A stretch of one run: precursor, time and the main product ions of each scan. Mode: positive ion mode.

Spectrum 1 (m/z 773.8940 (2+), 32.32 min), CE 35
mz,intensity
542.9509,13
584.2755,11
593.5303,19
594.3708,11
602.5239,100
613.9769,13
664.1212,48
672.9255,11
705.3223,14
705.9604,14
714.7100,19
715.6755,13
756.2070,36
765.2270,14
1088.5984,16
1106.8994,13
1203.7000,53
1204.6631,41

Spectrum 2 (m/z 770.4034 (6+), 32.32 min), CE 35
mz,intensity
745.6426,16
821.0549,14
826.5594,41
850.4553,31
895.6218,20
1905.6482,20
1908.4241,35
1950.3567,14
1962.0946,100
1963.5590,39
1968.3671,54
1979.6653,32
1983.9655,54
1986.7882,35
1990.9044,15
1993.6287,29
1997.0397,19
1999.5554,19

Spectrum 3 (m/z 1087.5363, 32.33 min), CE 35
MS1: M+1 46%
mz,intensity
439.3809,15
440.2797,29
441.3564,12
457.3746,88
458.2781,79
459.4668,11
969.1060,10
985.7161,8
1013.4742,23
1014.5316,17
1031.5194,7
1044.5588,62
1045.6434,36
1046.6703,8
1058.5627,7
1070.5258,100
1071.6685,60
1072.6211,7

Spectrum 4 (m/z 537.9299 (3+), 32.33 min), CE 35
mz,intensity
438.5285,11
447.4075,84
458.1328,35
483.1068,100
512.3391,8
519.1948,18
519.9849,9
526.1850,16
546.5227,12
570.6920,10
583.5613,9
605.1677,53
607.3660,7
620.4816,11
643.0358,14
667.0437,13
686.7343,30
692.2897,16

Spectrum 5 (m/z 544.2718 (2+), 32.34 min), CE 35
mz,intensity
310.1219,8
328.0159,18
329.2380,47
415.2534,11
457.3486,12
498.1845,23
506.7514,10
516.1828,10
526.3824,100
535.4197,31
572.3932,24
613.1987,14
631.1935,23
673.5524,19
724.4510,8
742.4125,8
759.1675,30
760.5129,65

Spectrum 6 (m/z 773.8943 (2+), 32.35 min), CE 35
mz,intensity
593.5511,31
602.4312,100
603.0721,51
664.0075,17
673.2391,19
696.6082,14
705.5596,42
714.6537,22
743.2811,22
747.2483,19
756.1583,58
757.0449,14
765.2034,41
861.4692,17
1088.6462,21
1106.6648,16
1203.6511,69
1204.7661,33

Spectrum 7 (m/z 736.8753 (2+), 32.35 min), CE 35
mz,intensity
337.1537,15
355.1588,12
373.1235,10
472.3352,15
501.3577,9
677.5607,14
688.0927,9
706.0898,11
719.1324,18
725.2943,10
727.9484,15
773.1859,7
838.9503,9
983.4738,30
984.5904,14
1001.5173,100
1002.5424,27
1216.6781,11

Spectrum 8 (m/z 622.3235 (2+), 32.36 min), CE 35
mz,intensity
326.0387,8
451.0617,70
590.9794,9
601.2609,10
607.6402,18
613.2855,18
643.4550,8
686.7911,9
695.0305,17
706.2575,9
724.8317,9
728.3594,8
733.3809,8
766.7773,13
773.3096,11
900.5308,100
901.6204,40
1088.6307,22

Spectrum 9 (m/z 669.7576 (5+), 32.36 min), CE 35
mz,intensity
632.0600,14
657.6446,22
739.3201,11
786.2678,54
787.0826,7
790.2171,11
1833.0287,8
1902.5641,13
1928.9452,16
1937.4542,17
1939.0795,7
1948.6980,42
1962.7883,7
1970.1832,8
1977.9333,12
1983.0593,45
1989.5677,6
1998.2970,100

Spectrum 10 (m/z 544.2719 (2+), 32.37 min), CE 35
mz,intensity
310.1280,9
328.0459,19
329.3006,49
415.1022,13
457.4071,13
498.1079,21
506.6592,14
526.3433,100
527.2318,11
535.4247,31
572.4698,18
613.2226,8
631.2358,22
673.5420,21
724.4636,10
742.5454,8
759.1530,37
760.4644,60

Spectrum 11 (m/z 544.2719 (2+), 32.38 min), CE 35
mz,intensity
328.0562,16
329.2463,45
415.1550,13
457.4255,10
498.1988,14
506.9406,10
516.0828,7
526.5064,100
535.5125,28
572.3522,14
613.0972,9
631.1601,20
673.4880,16
724.4378,7
741.4683,7
759.1734,34
760.4462,52
761.5775,12

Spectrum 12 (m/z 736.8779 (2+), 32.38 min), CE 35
mz,intensity
337.2805,14
355.1016,8
372.8962,11
472.2856,14
501.3255,15
677.5776,15
719.2277,18
727.8521,29
773.3052,7
776.7057,10
904.5369,8
983.7563,27
984.6341,8
989.6464,7
1001.5984,100
1002.6038,34
1216.6267,8
1217.6494,7

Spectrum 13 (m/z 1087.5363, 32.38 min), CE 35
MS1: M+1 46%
mz,intensity
422.1781,11
439.2444,26
440.3109,15
441.3806,10
457.2792,92
458.2988,82
459.3439,16
727.8081,14
761.6996,14
957.8190,9
1014.7661,17
1027.0815,16
1032.6572,9
1044.4431,67
1045.5994,24
1046.4911,11
1070.6249,100
1071.6451,65

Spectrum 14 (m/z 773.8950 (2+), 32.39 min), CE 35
mz,intensity
593.5427,32
602.5927,100
613.3944,8
655.1417,7
663.7077,16
664.4926,12
673.1072,9
692.6096,7
705.6255,27
714.6526,20
743.0460,8
747.1224,13
755.8596,45
756.6417,31
765.0786,23
1088.5879,16
1203.6013,49
1204.7909,23

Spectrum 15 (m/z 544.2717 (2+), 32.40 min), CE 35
mz,intensity
328.0566,15
329.2631,47
415.2586,16
457.4395,12
487.8451,7
498.2020,20
506.8019,8
516.0289,8
526.3039,100
527.0427,7
535.3475,22
572.4706,16
613.1938,10
631.1674,18
673.5120,18
724.2967,12
759.1979,26
760.4478,54

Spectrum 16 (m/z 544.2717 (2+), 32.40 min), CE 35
mz,intensity
328.0167,16
329.3324,42
415.1191,13
457.4099,12
488.0377,8
498.1569,18
506.8220,11
526.4709,100
527.6064,8
535.4714,38
572.3566,17
613.1472,10
631.1041,17
673.5462,13
742.4762,6
759.2314,27
760.3900,51
761.5218,15

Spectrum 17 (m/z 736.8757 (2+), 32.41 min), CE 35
mz,intensity
337.2459,11
355.0089,11
373.0922,9
472.3102,18
492.6536,6
501.5563,12
656.6336,10
665.7564,9
677.6179,15
719.0850,21
727.8974,26
983.5816,19
984.4126,10
1001.5959,100
1002.6194,28
1100.6278,6
1216.6444,12
1217.6836,6

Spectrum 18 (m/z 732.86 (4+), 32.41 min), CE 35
mz,intensity
559.3224,8
623.9837,9
695.4555,8
839.5482,12
952.2927,37
953.2761,10
1869.9646,10
1921.8879,48
1931.6244,8
1933.0094,25
1938.6337,10
1943.1346,29
1951.1355,24
1961.2489,12
1967.6578,10
1974.8763,9
1980.3051,100
1990.3010,34

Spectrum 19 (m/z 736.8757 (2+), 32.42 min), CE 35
mz,intensity
337.2312,17
355.0248,10
372.9882,15
472.1221,17
473.1639,8
501.5120,19
656.7391,6
677.5123,13
706.3028,11
718.9926,11
719.8337,9
728.0811,46
983.4662,10
984.5950,17
1001.5568,100
1002.5828,36
1003.7244,7
1216.8890,6

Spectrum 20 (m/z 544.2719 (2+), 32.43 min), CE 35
mz,intensity
328.0770,19
329.2680,55
415.1893,17
457.4031,12
498.1587,20
506.8469,13
516.0010,7
526.4988,100
535.3668,34
536.0446,10
572.3642,16
613.1332,11
631.1194,17
673.4778,16
741.2300,7
759.2099,33
760.4636,66
761.4842,12

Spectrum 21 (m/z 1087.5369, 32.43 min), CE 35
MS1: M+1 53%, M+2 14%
mz,intensity
329.2853,6
364.1823,4
397.0647,6
439.3430,18
440.3862,19
457.3127,100
480.0134,5
743.5189,11
760.4412,4
873.6106,6
1012.6013,21
1025.6516,8
1030.4763,13
1043.6395,63
1045.5396,7
1051.4658,5
1057.8558,5
1069.5751,90

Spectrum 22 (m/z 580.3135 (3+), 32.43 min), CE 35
mz,intensity
375.1716,7
456.4081,10
493.5643,7
531.2205,15
531.8387,35
542.1077,15
550.1977,6
556.7694,12
565.4544,14
569.0024,18
633.6111,15
683.1807,81
730.4954,7
739.7410,100
796.7543,38
797.8348,6
801.6077,6
805.2974,8

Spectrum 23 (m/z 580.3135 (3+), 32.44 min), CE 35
mz,intensity
456.3515,11
531.6063,44
532.3500,10
536.3123,8
539.3843,9
542.2459,10
557.0046,9
565.5630,19
568.8027,15
569.5047,9
570.9811,9
633.6819,13
683.0014,29
683.7274,38
730.7924,12
739.7979,100
796.8552,40
797.5712,13

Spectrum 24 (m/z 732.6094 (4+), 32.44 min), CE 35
mz,intensity
624.1207,44
635.1749,14
724.1979,25
796.5451,13
832.6473,11
833.7292,9
839.4794,35
877.2145,25
910.5376,9
952.2863,100
953.1323,25
1851.4689,12
1930.4397,12
1932.0999,33
1975.7048,17
1981.5990,16
1989.5653,10
1999.6659,11

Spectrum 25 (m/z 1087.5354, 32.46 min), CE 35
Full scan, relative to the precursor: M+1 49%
mz,intensity
329.2865,5
364.1776,5
415.2018,3
439.3020,23
440.3695,14
457.4049,100
498.3760,4
743.5763,6
873.4552,4
1012.5542,20
1019.8208,4
1043.6243,42
1045.6055,7
1051.6613,3
1057.6545,5
1068.3621,5
1069.5454,73
1070.5793,5

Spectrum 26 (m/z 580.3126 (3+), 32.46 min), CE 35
mz,intensity
262.2194,11
375.1591,12
531.6492,85
542.5184,9
553.4281,10
556.5156,20
565.0633,9
565.7953,12
568.9689,37
633.6328,18
673.8741,10
674.5450,11
683.2622,100
730.6929,20
739.4782,73
740.1194,55
796.7704,69
801.5062,10

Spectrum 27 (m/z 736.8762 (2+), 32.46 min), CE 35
mz,intensity
337.0704,11
355.1574,9
373.0897,10
454.3965,5
472.1831,18
501.5125,15
663.3320,5
677.6585,25
719.1623,16
728.1217,34
983.6360,8
984.5701,12
1001.5659,100
1002.5646,49
1003.6863,5
1100.5723,5
1216.6664,11
1217.6312,5

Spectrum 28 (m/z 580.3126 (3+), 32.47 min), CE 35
mz,intensity
456.5140,11
493.7422,14
531.7495,56
536.9340,8
563.0411,8
565.2906,24
568.7599,32
569.5199,18
633.9351,20
674.8391,9
683.2082,100
730.8863,19
739.5262,61
740.2272,54
787.9424,13
796.7365,61
797.7675,20
801.6567,13

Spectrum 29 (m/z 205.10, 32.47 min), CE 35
mz,intensity
188.0226,100

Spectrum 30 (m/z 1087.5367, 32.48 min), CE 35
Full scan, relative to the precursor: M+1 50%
mz,intensity
415.1619,3
422.3946,6
439.3443,27
440.4033,18
457.3982,100
655.3260,3
656.4209,4
743.4647,12
760.6469,5
1012.6517,16
1025.6334,8
1030.5717,4
1043.5946,49
1045.5493,11
1051.5112,5
1057.5618,6
1069.5712,84
1070.4617,7

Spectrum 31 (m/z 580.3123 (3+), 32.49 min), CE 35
mz,intensity
375.1624,10
456.1341,17
493.5664,13
531.7782,43
565.3246,12
565.9704,8
568.8468,17
569.5072,7
633.7449,24
674.4211,8
682.9708,45
683.7026,46
731.0832,10
739.7417,100
740.5653,17
796.4578,24
797.2317,44
801.8288,11

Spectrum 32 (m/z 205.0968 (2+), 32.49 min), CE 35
mz,intensity
188.0939,100

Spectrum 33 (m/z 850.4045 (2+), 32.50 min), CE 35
mz,intensity
615.4959,8
655.9645,12
713.3497,26
718.8726,23
722.0421,100
770.5020,9
775.3438,17
784.5174,31
802.8961,8
832.8320,12
833.7952,8
837.5133,8
1031.8650,19
1032.8157,8
1180.5461,42
1181.5885,9
1308.2521,15
1442.6603,8

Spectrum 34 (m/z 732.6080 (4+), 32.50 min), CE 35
mz,intensity
623.9071,17
635.4254,19
724.4382,26
796.8688,25
839.2897,23
877.1151,18
952.3047,81
1805.2592,23
1892.5627,19
1897.1376,31
1903.9486,17
1922.6208,96
1928.1871,100
1950.5995,19
1970.2000,24
1986.0177,84
1987.2994,51
1998.7155,23

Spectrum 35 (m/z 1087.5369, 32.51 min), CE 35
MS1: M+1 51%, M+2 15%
mz,intensity
329.2284,8
439.4179,21
440.3600,21
457.3969,100
458.3619,22
628.4156,6
646.3796,5
743.1426,13
996.2590,5
1012.6152,14
1013.6323,7
1021.4667,7
1025.7397,6
1043.5898,33
1044.6262,42
1046.5475,6
1069.5042,36
1070.5714,57

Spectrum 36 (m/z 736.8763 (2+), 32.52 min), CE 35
mz,intensity
373.1454,10
454.1832,9
472.0693,20
501.4174,17
639.8710,13
657.1185,13
677.4832,13
705.0327,18
719.2958,16
728.1769,46
803.4691,8
944.2925,9
983.6547,9
1001.5498,100
1002.5467,42
1003.6301,14
1100.7296,10
1216.4336,9

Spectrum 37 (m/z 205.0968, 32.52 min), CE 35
mz,intensity
188.0052,100

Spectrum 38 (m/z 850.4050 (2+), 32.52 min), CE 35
mz,intensity
502.4639,13
655.9830,19
713.3913,34
718.8134,14
722.0419,100
775.5707,18
784.6508,35
804.0379,11
810.1152,26
833.3244,16
959.5130,15
1065.2029,12
1164.2008,9
1180.5020,36
1181.6309,12
1198.5696,14
1308.4711,24
1309.5557,10

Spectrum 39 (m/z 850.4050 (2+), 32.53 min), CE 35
mz,intensity
374.3429,13
655.8668,14
656.6254,12
713.5731,19
719.0309,34
721.9576,100
722.6524,50
775.5470,25
784.6268,56
828.0085,8
832.8743,18
836.5158,12
1180.5603,37
1181.6006,16
1308.3866,10
1309.5490,13
1326.7009,8
1327.8080,10

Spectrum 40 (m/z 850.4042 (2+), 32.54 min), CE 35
mz,intensity
502.2883,11
655.9166,10
713.4745,30
718.8533,12
722.0867,100
775.6323,15
784.4471,45
822.0136,10
828.3375,12
832.7869,18
833.6124,11
836.3550,10
1027.4906,9
1031.9558,10
1069.4353,10
1180.4716,32
1308.3872,15
1326.4686,11

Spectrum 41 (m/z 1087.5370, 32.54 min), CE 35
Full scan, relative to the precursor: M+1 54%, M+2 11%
mz,intensity
329.3077,6
439.2683,23
440.3547,16
457.3252,100
458.3072,22
743.4210,4
873.6456,9
956.5005,4
1012.5481,17
1013.5952,9
1025.6968,6
1030.4160,7
1043.0010,5
1043.6095,31
1044.5962,23
1058.7173,5
1069.5901,60
1070.6216,36

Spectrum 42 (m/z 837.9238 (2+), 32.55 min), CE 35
mz,intensity
337.2901,10
472.1431,11
593.5649,25
602.3649,29
677.3828,15
728.0765,24
745.3027,11
769.3732,24
778.6286,24
786.5003,12
819.8526,25
820.5366,25
1048.0088,14
1185.6101,14
1203.6559,100
1204.6270,35
1216.7284,21
1217.7091,11

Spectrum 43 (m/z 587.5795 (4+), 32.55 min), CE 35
mz,intensity
431.9066,10
526.5717,11
550.2701,17
555.2674,88
572.0731,12
577.0552,15
620.7758,41
646.8441,10
658.6749,20
692.2928,23
701.9597,44
734.0535,21
739.7755,100
740.3815,92
1944.6466,10
1963.2240,19
1971.5170,18
1987.6238,12

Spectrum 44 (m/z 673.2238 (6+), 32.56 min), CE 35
mz,intensity
464.0956,25
496.5347,17
501.3777,16
520.4062,100
576.2791,60
577.8674,21
620.0313,45
632.1400,18
662.1743,46
695.7664,41
770.3774,91
777.6882,21
779.6779,42
789.8918,21
826.3521,93
826.9555,41
882.5418,37
1958.4581,18

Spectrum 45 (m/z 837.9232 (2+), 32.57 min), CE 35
mz,intensity
337.2890,18
472.1791,19
593.4903,18
602.6009,28
677.4887,15
705.9438,16
727.9197,27
769.5460,39
778.5853,18
786.2106,20
819.3589,11
820.2337,51
1048.1311,57
1048.9609,13
1185.6354,19
1203.6658,100
1204.6726,30
1216.5724,37

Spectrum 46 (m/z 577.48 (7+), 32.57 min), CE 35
mz,intensity
432.3965,16
456.8046,10
474.5812,15
520.4505,47
536.1321,33
552.7200,45
632.3077,25
658.3502,21
714.5333,100
770.5784,39
779.7966,16
818.8567,11
1916.5812,10
1940.9965,22
1956.7428,13
1969.4564,13
1973.5841,12
1992.3177,54

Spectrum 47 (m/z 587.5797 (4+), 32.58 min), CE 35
mz,intensity
526.6620,8
550.5276,10
555.2248,44
576.8310,7
620.5727,11
658.5580,8
692.6418,7
701.7973,27
734.3448,11
739.9621,100
740.6454,26
1914.1985,26
1917.5851,31
1948.3429,20
1979.4342,12
1990.2089,8
1992.6985,11
1993.4481,12

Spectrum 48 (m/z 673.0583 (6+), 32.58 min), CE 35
mz,intensity
464.2253,34
501.3610,25
520.3130,75
576.4108,46
620.1184,31
662.0482,35
663.9318,19
695.7630,34
714.6878,17
770.3845,49
777.7801,14
779.7787,45
826.5988,100
882.6376,35
1001.5200,19
1002.5926,14
1988.3671,18
1999.9725,38

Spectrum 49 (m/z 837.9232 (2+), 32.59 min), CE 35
mz,intensity
337.2762,13
373.1382,16
472.2414,26
593.6186,19
602.5446,49
677.5847,13
728.1308,42
769.5364,32
770.2452,21
778.7731,22
807.3031,19
820.1818,81
828.9453,30
1048.6183,29
1185.5483,23
1203.6722,100
1204.6335,61
1216.5911,28

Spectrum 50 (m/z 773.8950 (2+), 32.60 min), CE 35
mz,intensity
505.5055,6
533.9281,8
584.5831,11
593.4700,36
602.4897,100
663.9092,16
705.4114,16
714.5753,17
743.6423,6
745.6964,5
746.9107,9
756.0210,44
765.0406,15
1088.5088,23
1089.6555,7
1185.5229,9
1203.6545,68
1204.8063,22

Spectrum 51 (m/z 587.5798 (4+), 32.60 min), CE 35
mz,intensity
526.6456,9
550.9963,7
555.2678,34
579.1373,5
620.6400,12
647.2706,6
658.6483,13
701.6863,17
702.3607,7
740.0781,100
741.1046,5
1930.5427,6
1932.3671,7
1947.1765,9
1967.7332,9
1978.4753,18
1985.8348,23
1997.8308,5

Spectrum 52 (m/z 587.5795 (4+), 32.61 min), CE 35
mz,intensity
431.8436,5
550.0107,4
550.8392,9
554.4614,5
555.1940,22
571.7017,4
576.4180,7
620.6194,14
658.7067,6
692.2813,5
701.7365,23
734.4985,4
739.9861,100
1935.4486,5
1969.8422,8
1984.1302,5
1991.6346,25
1994.9080,6

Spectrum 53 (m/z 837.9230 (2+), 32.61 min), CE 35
mz,intensity
337.2673,14
472.2137,19
593.5684,19
602.5499,37
677.5100,12
728.1978,27
769.4482,17
770.1836,23
778.7137,30
819.7582,20
820.4095,43
828.9697,12
829.6179,12
1048.8713,14
1185.6853,12
1203.6252,100
1204.7340,49
1216.5364,22

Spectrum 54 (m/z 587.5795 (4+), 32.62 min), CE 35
mz,intensity
431.8425,5
526.6627,4
549.9676,6
550.9715,12
555.3229,40
572.2274,4
576.6782,9
620.6393,13
647.1881,4
658.7835,12
701.6910,15
702.3310,9
734.0156,4
734.7905,5
739.4318,9
740.2767,100
1794.4176,4
1952.6155,13

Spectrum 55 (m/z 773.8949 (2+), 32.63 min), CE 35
mz,intensity
593.4194,19
594.0473,8
602.5470,100
613.2999,7
664.0221,9
696.4881,9
705.4313,11
706.1003,7
714.6339,16
733.9106,6
746.6261,8
756.1236,48
764.8436,11
1088.4761,17
1089.6484,6
1203.6395,66
1204.6731,20
1225.6295,10

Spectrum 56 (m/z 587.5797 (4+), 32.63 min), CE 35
mz,intensity
526.4996,7
550.1494,5
550.8550,4
555.1588,30
567.6059,3
572.1507,4
574.8952,4
576.7401,8
620.6335,15
647.1354,6
658.7304,8
701.7480,22
734.0718,6
739.9342,100
740.6796,4
1926.7643,4
1983.3279,8
1985.2311,7

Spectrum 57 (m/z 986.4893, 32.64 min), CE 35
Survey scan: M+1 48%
mz,intensity
312.2701,5
329.2947,10
415.0329,5
439.3406,21
440.4198,14
457.3106,100
554.3318,5
755.5220,7
839.3301,5
867.5789,5
883.3218,10
911.4779,13
929.5044,7
942.5820,15
944.5205,15
956.5446,7
968.5609,49
969.5088,5

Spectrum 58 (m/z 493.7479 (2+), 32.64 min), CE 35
mz,intensity
310.1837,16
328.0871,35
329.3145,49
386.8981,11
415.1374,25
437.3243,23
447.2954,6
456.2843,19
457.3303,13
475.9012,14
484.7863,100
485.5083,7
512.0573,6
530.1033,10
572.4418,31
658.1429,32
659.3931,99
772.4542,9

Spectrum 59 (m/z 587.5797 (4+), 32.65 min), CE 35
mz,intensity
526.4354,6
550.8244,14
555.1746,37
555.9407,14
576.4568,18
620.7296,22
658.6645,12
701.6900,30
702.3352,9
734.3376,7
739.7144,58
740.4270,100
1952.4308,7
1972.9309,7
1981.2795,8
1992.4271,6
1995.8456,11
1997.5643,38

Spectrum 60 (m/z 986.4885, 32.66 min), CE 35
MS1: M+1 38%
mz,intensity
312.2960,7
327.9472,5
329.2071,5
422.3642,7
439.3292,23
440.4136,14
457.3776,100
572.3861,4
642.4833,4
772.5067,7
873.5447,4
883.6420,4
911.4481,19
929.4357,7
942.5718,20
944.6016,7
968.5911,71
969.5304,6

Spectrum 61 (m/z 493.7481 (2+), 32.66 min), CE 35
mz,intensity
215.1259,6
310.1460,13
328.0710,33
329.2693,51
415.2860,30
437.2701,20
456.1944,14
457.3084,15
475.8636,11
484.7997,100
485.5262,11
512.0498,12
530.0335,14
572.4112,29
641.4095,7
658.0662,36
659.4799,95
772.4692,12

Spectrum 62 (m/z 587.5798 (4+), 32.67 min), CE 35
mz,intensity
431.7224,4
526.6084,9
550.7463,9
555.2321,33
576.3271,3
620.7495,17
658.5861,11
701.6701,19
734.0081,9
734.6362,5
740.0058,100
741.2892,3
1877.5970,5
1885.3728,4
1935.7706,4
1943.0897,4
1952.1112,7
1984.0109,4

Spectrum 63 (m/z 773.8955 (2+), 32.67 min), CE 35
mz,intensity
584.4424,15
593.4102,44
594.0588,9
602.3825,100
603.0733,33
613.5096,10
664.1054,17
705.4719,28
714.3659,12
755.8018,31
756.4213,34
765.0641,15
877.9799,9
1088.3743,9
1089.0586,9
1106.5817,11
1203.5767,58
1204.6862,15

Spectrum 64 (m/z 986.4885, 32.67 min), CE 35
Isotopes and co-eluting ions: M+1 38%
mz,intensity
312.2457,5
364.2089,4
422.2854,6
423.3488,5
439.3633,17
440.3629,17
457.3321,100
458.4061,17
572.4565,3
855.5354,4
856.6666,4
911.5267,12
912.6042,5
942.5386,18
943.5571,6
968.5237,47
969.5632,24
970.2192,5

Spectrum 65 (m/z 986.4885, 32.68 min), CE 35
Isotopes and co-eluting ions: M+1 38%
mz,intensity
312.0893,6
328.1179,3
329.3024,7
364.2477,3
422.3972,7
439.2496,15
440.3260,16
457.4160,100
572.3719,3
642.1718,4
772.5945,3
883.5137,3
911.5659,18
929.6117,6
942.6135,22
944.3325,3
968.5527,64
969.6592,4

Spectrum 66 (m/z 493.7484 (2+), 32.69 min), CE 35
mz,intensity
300.0174,5
310.1349,15
328.1222,36
329.3522,41
386.7986,8
415.2513,24
437.2875,22
456.2364,12
457.4247,12
475.8589,14
484.8238,94
512.0502,9
530.1837,9
572.4461,36
641.4490,5
658.2269,26
659.4073,100
772.5878,7

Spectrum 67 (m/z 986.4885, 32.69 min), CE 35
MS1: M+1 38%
mz,intensity
312.1758,6
329.2277,7
422.3492,4
439.2867,23
440.3297,25
441.3464,5
457.3718,100
458.3079,15
572.5896,5
642.4497,4
856.4957,3
911.5267,13
912.6609,8
929.5060,6
942.5582,18
943.5442,12
968.5789,45
969.5432,29

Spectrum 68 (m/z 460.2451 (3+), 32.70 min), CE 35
mz,intensity
409.8821,2
415.9680,3
419.3225,14
425.3842,7
442.6833,2
448.4244,87
523.3815,14
524.0439,3
547.6786,2
570.2299,3
571.9798,24
575.9970,3
580.9457,11
619.8248,13
628.4993,100
637.4067,38
638.0436,7
899.6468,3

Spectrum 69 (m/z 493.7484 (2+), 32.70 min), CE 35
mz,intensity
310.1077,8
328.0567,28
329.2386,50
330.3268,4
415.1865,21
437.4660,23
456.3235,13
457.3636,10
476.0764,7
485.0082,100
512.0230,9
530.1056,6
572.4205,20
641.2501,4
658.1282,24
659.3990,75
660.4366,20
772.6039,6

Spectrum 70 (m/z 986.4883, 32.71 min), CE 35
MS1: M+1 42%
mz,intensity
312.2124,5
329.2928,7
422.3819,6
439.3157,22
440.2931,26
441.2338,4
457.3101,100
458.4195,23
642.3350,5
772.4423,5
911.5585,14
912.6134,10
930.5339,5
942.5604,11
943.4904,9
944.5293,5
968.5721,49
969.5493,33

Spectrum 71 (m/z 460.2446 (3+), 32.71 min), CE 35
mz,intensity
419.3606,7
425.2607,4
448.4096,100
449.5096,2
490.1437,3
515.2800,3
523.4318,8
571.9729,20
575.9280,8
580.9099,15
619.7668,7
628.5073,80
637.5718,44
898.8543,2

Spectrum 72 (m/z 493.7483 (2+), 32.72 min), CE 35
mz,intensity
310.1237,10
328.0274,24
329.2657,38
415.1901,26
416.2263,5
437.4491,25
456.4080,15
457.4095,6
475.9941,7
484.9408,100
529.9981,6
545.4034,5
572.4302,29
573.4568,5
658.1039,28
659.3636,68
660.5182,18
772.5986,5

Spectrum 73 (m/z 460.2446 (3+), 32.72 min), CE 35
mz,intensity
410.1676,5
416.0281,3
419.4066,10
425.3163,9
426.0352,3
448.5274,100
450.2129,2
515.4817,3
523.4355,13
572.0480,26
575.8132,6
576.4767,2
581.0544,15
619.7195,6
620.4067,3
628.6533,100
637.6367,47
638.5778,3

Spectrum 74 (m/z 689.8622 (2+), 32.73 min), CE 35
mz,intensity
514.7925,6
523.3260,20
523.9650,8
575.8985,17
576.6527,8
580.9099,6
614.7693,10
620.1163,10
628.3963,11
629.0737,7
637.6570,15
672.1121,29
681.1336,100
818.5887,11
898.5701,11
899.5292,7
1003.5435,6
1045.6621,11

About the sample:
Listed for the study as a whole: food metagenome, blank sample
Mass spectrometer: LTQ-FT (Thermo Fisher Scientific)
This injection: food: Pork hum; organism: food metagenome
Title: Untargeted metabolome analysis of foods using LC-MS (1)
Accession: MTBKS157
